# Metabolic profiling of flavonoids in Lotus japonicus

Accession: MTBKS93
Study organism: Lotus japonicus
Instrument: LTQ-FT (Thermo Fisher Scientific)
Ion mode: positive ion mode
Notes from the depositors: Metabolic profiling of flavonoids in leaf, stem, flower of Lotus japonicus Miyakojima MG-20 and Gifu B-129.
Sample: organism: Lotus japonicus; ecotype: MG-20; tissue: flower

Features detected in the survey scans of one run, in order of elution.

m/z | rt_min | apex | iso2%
273.094 | 14.41 | 1.1e4 | -
287.162 | 14.41 | 9.4e3 | -
321.095 | 14.45 | 2.0e4 | -
268.139 | 14.45 | 1.1e4 | -
374.891 | 14.45 | 8.1e3 | -
271.188 | 14.50 | 2.2e4 | -
821.407 | 14.50 | 9.5e3 | -
551.845 | 14.50 | 4.0e3 | -
664.230 | 14.54 | 3.2e4 | -
669.185 | 14.54 | 2.5e4 | -
377.042 | 14.54 | 1.4e4 | -
685.160 | 14.54 | 9.8e3 | -
405.459 | 14.54 | 8.2e3 | -
779.257 | 14.60 | 8.0e3 | -
289.069 | 14.60 | 7.8e3 | -
664.214 | 14.60 | 5.3e3 | -
380.219 | 14.60 | 4.8e3 | -
294.264 | 14.67 | 1.5e4 | -
273.094 | 14.67 | 1.0e4 | -
268.139 | 14.73 | 1.1e4 | -
401.239 | 14.73 | 6.4e3 | -
1124.740 | 14.73 | 5.0e3 | -
379.039 | 14.78 | 1.4e4 | -
447.160 | 14.78 | 1.3e4 | -
613.321 | 14.78 | 7.8e3 | -
540.947 | 14.83 | 1.1e4 | -
871.945 | 14.83 | 9.9e3 | -
892.372 | 14.83 | 8.4e3 | -
287.162 | 14.83 | 8.4e3 | -
818.413 | 14.83 | 7.1e3 | -
284.099 | 14.87 | 1.9e4 | -
250.209 | 14.87 | 1.3e4 | -
280.920 | 14.87 | 5.4e3 | -
930.294 | 14.87 | 4.9e3 | -
270.140 | 14.87 | 3.5e3 | -
570.328 | 14.91 | 1.7e4 | -
320.596 | 14.95 | 3.3e4 | -
266.233 | 14.95 | 3.0e4 | -
663.173 | 14.95 | 2.6e4 | -
322.097 | 14.95 | 2.1e4 | -
679.138 | 14.95 | 2.1e4 | -
320.593 | 14.95 | 1.6e4 | -
213.732 | 14.95 | 8.8e3 | -
207.159 | 14.95 | 7.0e3 | -
551.845 | 14.95 | 5.3e3 | -
213.731 | 14.95 | 5.0e3 | -
459.657 | 14.99 | 2.0e4 | -
570.333 | 14.99 | 1.2e4 | -
871.444 | 14.99 | 9.3e3 | -
213.730 | 14.99 | 5.8e3 | -
380.032 | 15.04 | 2.8e4 | -
321.095 | 15.04 | 2.4e4 | -
1140.613 | 15.04 | 1.6e4 | -
224.186 | 15.04 | 7.6e3 | -
559.353 | 15.04 | 5.0e3 | -
378.030 | 15.08 | 1.1e4 | -
300.105 | 15.08 | 1.1e4 | -
1139.577 | 15.08 | 4.6e3 | -
1101.757 | 15.08 | 3.2e3 | -
294.264 | 15.14 | 1.6e4 | -
1146.755 | 15.20 | 2.3e4 | -
295.150 | 15.20 | 2.0e4 | -
801.228 | 15.20 | 1.2e4 | -
324.207 | 15.20 | 4.8e3 | -
796.273 | 15.27 | 1.6e4 | -
374.557 | 15.27 | 1.1e4 | -
559.864 | 15.27 | 6.6e3 | -
1101.626 | 15.27 | 6.2e3 | -
367.565 | 15.27 | 5.6e3 | -
300.105 | 15.33 | 1.8e4 | -
1119.683 | 15.33 | 7.7e3 | -
563.343 | 15.33 | 4.7e3 | -
823.413 | 15.40 | 1.2e4 | -
569.819 | 15.40 | 8.9e3 | -
1124.611 | 15.40 | 8.0e3 | -
1123.741 | 15.40 | 6.4e3 | -
803.244 | 15.46 | 1.4e4 | -
316.079 | 15.46 | 1.4e4 | -
798.289 | 15.46 | 1.2e4 | -
816.985 | 15.46 | 7.1e3 | -
235.181 | 15.53 | 1.6e4 | -
223.468 | 15.53 | 6.9e3 | -
267.236 | 15.53 | 6.8e3 | -
818.413 | 15.53 | 5.9e3 | -
552.355 | 15.53 | 5.7e3 | -
379.891 | 15.53 | 3.6e3 | -
567.197 | 15.59 | 9.1e3 | -
380.028 | 15.59 | 5.7e3 | -
250.209 | 15.59 | 4.4e3 | -
569.833 | 15.65 | 7.0e3 | -
562.844 | 15.72 | 1.3e4 | -
348.129 | 15.72 | 1.0e4 | -
551.344 | 15.72 | 5.8e3 | -
1147.758 | 15.78 | 1.3e4 | -
464.174 | 15.78 | 5.1e3 | -
1139.577 | 15.78 | 2.9e3 | -
1125.643 | 15.85 | 2.3e4 | -
812.418 | 15.85 | 7.0e3 | -
1121.734 | 15.85 | 6.8e3 | -
1124.742 | 15.85 | 4.3e3 | -
